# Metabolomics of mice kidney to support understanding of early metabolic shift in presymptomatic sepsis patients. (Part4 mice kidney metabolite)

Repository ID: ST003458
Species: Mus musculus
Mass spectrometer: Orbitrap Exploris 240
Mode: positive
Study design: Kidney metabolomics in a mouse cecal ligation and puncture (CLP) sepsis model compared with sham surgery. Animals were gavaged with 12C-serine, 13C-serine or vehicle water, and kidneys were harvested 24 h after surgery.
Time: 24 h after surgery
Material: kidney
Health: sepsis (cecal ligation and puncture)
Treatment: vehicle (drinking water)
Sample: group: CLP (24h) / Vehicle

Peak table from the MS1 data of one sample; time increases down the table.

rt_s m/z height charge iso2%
420 611.140 7.7e5 - -
420 708.874 7.3e5 - -
420 933.521 6.6e5 - -
420 933.287 6.0e5 - -
420 623.866 5.7e5 2 -
420 831.430 5.1e5 - -
420 354.200 4.4e5 - -
420 826.935 2.2e6 - -
420 826.769 2.2e6 3 -
420 763.403 1.9e6 - -
420 763.327 1.9e6 - -
420 366.237 1.7e6 - -
420 763.480 1.6e6 - -
420 763.557 1.6e6 - -
420 763.248 1.6e6 - -
420 519.600 1.6e6 3 -
420 902.019 1.6e6 - -
420 826.687 1.6e6 3 -
420 901.929 1.4e6 - -
420 557.283 1.2e6 2 -
420 827.185 1.1e6 - -
420 708.406 1.0e6 - -
420 902.112 9.9e5 - -
420 778.896 9.1e5 2 -
420 302.207 9.0e5 - -
420 763.098 8.8e5 - -
420 763.634 8.8e5 - -
420 708.946 8.7e5 - -
420 902.202 8.6e5 - -
420 324.190 8.1e5 - -
420 827.269 6.9e5 - -
420 724.257 5.9e5 - -
420 506.296 5.9e5 - -
420 902.292 5.6e5 - -
420 724.400 5.6e5 - -
420 514.372 5.0e5 - -
420 829.962 4.3e5 - -
420 486.329 3.6e5 - -
421 390.740 2.4e6 2 -
421 727.753 8.5e5 3 -
